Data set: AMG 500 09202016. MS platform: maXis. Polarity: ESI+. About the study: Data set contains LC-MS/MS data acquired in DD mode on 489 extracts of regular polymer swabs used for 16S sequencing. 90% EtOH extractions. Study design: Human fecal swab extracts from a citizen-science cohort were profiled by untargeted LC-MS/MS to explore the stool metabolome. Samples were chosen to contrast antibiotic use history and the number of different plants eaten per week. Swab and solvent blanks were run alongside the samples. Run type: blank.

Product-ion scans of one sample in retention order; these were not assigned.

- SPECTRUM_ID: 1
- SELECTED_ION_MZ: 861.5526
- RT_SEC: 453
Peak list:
107.0478=11
149.0588=14
163.1115=100
164.1151=18
219.1733=16
415.1753=49
416.1800=11
471.2372=51
472.2396=17
527.2989=56
528.3050=14
581.2365=23
637.2991=25
693.3588=13

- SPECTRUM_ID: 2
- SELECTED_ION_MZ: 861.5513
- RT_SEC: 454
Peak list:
149.0589=15
163.1117=100
205.1216=16
219.1734=20
415.1755=44
471.2389=59
472.2406=18
527.2971=56
528.3024=31
581.2377=34
582.2418=14
637.2966=35
675.3593=15
693.3644=18

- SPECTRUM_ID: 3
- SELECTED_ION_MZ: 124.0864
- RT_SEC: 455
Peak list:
83.0616=4
124.0865=100

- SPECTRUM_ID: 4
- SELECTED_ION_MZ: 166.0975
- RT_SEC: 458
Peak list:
83.0600=12
108.0410=4
112.0403=12
124.0850=24
125.0838=18
142.9651=18
148.0834=11
150.0658=12
166.0954=100

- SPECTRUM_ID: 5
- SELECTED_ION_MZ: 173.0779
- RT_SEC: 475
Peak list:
130.0570=5
130.1008=12
157.0578=10
173.0782=100

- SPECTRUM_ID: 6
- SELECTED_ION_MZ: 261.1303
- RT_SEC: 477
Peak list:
97.0624=5
218.1654=4
227.9447=4
259.1135=11
261.1289=100

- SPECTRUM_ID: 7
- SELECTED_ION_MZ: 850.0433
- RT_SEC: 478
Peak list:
175.9859=4
183.9518=4
228.9111=6
245.9369=9
246.9208=7
247.9342=4
248.9211=4
319.9322=3
655.9850=4
675.9800=13
693.9943=6
807.9997=100
809.0038=22
850.0433=8

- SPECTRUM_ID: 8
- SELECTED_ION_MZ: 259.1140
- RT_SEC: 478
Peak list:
148.0849=6
215.0892=6
257.3020=12
259.1137=100

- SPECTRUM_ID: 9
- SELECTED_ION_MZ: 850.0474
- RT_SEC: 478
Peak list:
185.9500=5
212.9160=6
227.9248=7
232.9179=5
243.9456=5
245.9364=17
246.9237=5
299.9282=4
319.9325=8
543.9669=4
675.9852=13
807.9954=100
809.0012=15
850.0434=11

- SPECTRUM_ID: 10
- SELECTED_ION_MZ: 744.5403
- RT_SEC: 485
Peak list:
234.1426=11
244.1319=6
251.0926=14
262.1439=7
280.1537=7
308.1476=11
460.2704=17
572.3914=22
573.3932=10
632.4139=8
684.5211=12
685.5275=8
742.5137=9
744.5432=100

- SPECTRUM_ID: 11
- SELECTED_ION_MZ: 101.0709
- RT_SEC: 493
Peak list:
83.0839=13
93.0560=13
101.0704=100

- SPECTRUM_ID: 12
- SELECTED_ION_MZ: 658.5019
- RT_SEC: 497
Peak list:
87.0434=1
179.0670=2
225.0765=3
432.2377=3
433.2410=1
434.2509=7
435.2561=2
544.3549=3
545.3751=2
546.3735=18
547.3807=7
601.4575=2
656.4857=23
658.5020=100

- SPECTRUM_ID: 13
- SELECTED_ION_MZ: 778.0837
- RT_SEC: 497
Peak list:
95.0846=10
153.0003=10
167.9369=10
243.9405=11
315.9420=13
318.9073=11
429.9442=18
547.7897=10
559.5209=11
561.9726=38
693.9951=100
694.9902=17
736.0275=28
778.0854=25

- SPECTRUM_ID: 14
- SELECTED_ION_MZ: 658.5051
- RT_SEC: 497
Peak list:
87.0427=2
225.0744=1
243.0847=1
322.1273=2
432.2330=2
434.2481=4
435.2533=1
544.3693=2
546.3759=5
547.3787=3
601.4366=1
656.4085=1
656.4857=27
658.5026=100

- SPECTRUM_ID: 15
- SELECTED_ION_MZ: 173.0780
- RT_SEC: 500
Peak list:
130.0642=26
145.0651=6
173.0774=100

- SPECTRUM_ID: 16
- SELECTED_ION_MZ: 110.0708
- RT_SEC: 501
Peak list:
86.0064=11
110.0699=100

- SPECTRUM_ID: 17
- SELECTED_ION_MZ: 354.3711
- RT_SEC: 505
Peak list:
85.0994=6
89.0603=5
100.0725=3
116.1079=6
165.0900=4
186.1864=4
204.1548=4
215.2190=3
216.0363=3
253.0910=6
298.9136=4
336.2898=4
337.3280=3
354.3722=100

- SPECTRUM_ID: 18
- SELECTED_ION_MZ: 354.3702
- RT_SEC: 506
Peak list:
102.0914=5
114.0874=2
126.0266=3
144.0111=3
177.0644=3
259.2475=3
284.8212=3
310.2916=3
314.1556=3
354.3726=100

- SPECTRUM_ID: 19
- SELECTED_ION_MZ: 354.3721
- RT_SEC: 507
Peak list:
88.0792=6
109.1015=3
157.0315=2
158.1501=5
214.2122=3
222.0440=2
247.2091=4
255.1152=2
271.2833=3
308.8904=3
319.2909=3
345.0388=2
354.3729=100

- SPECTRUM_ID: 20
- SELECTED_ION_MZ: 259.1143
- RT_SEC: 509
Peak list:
85.0377=3
155.1383=2
160.1144=3
187.1907=1
214.2447=4
243.1290=3
244.2163=2
259.1143=100

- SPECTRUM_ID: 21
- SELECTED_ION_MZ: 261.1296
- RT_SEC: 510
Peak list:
198.1882=4
217.0875=3
232.1156=4
259.1131=24
261.1295=100

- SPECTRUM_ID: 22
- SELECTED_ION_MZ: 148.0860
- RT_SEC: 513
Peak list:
87.0422=7
108.0648=16
123.9676=14
133.9555=7
136.0760=5
148.0864=100

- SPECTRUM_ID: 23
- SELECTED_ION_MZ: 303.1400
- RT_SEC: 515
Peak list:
108.0564=7
162.9061=6
187.1436=5
269.1730=5
301.1280=28
303.1404=100

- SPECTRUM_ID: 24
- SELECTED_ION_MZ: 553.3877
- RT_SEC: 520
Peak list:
83.0878=3
87.0461=4
181.0399=4
263.1933=7
313.1825=34
351.1264=4
534.5345=3
537.6168=3
539.0527=3
550.5659=3
550.6296=24
551.3464=5
551.6274=16
553.3899=100

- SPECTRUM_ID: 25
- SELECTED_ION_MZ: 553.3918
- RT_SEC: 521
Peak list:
87.0427=3
124.0810=4
133.0917=3
153.1663=2
175.1479=4
188.9026=3
190.9099=3
263.1938=7
302.2989=3
313.1811=31
314.1746=3
550.6359=15
551.6334=11
553.3895=100

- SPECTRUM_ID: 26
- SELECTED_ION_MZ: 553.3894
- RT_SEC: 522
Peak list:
199.0555=4
263.1978=5
296.2991=5
313.1820=47
314.1794=5
315.1204=3
420.2471=3
455.4606=3
509.5122=3
512.3774=3
550.6249=22
551.3622=7
551.6314=15
553.3926=100

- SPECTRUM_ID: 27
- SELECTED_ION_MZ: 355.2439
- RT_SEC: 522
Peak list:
84.0867=6
95.0874=6
167.0660=9
173.1289=6
190.9026=7
217.0889=8
223.0312=8
265.1724=6
285.8156=8
339.3487=3
341.3830=6
353.2291=31
355.2433=100

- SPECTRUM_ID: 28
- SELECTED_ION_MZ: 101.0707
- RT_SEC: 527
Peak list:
100.0373=11
100.0736=31
100.1138=11
101.0451=14
101.0702=100
101.1081=5

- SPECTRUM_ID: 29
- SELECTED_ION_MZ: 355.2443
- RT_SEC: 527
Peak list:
125.0901=5
137.0716=5
153.0562=5
154.1258=10
159.1163=5
194.1536=7
222.0480=6
224.1184=7
285.8191=7
308.8976=6
310.3141=11
312.2565=5
353.2248=37
355.2417=100

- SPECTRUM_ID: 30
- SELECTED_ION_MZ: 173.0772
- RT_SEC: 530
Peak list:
118.0481=5
130.0316=6
130.0584=21
148.9732=7
173.0790=100
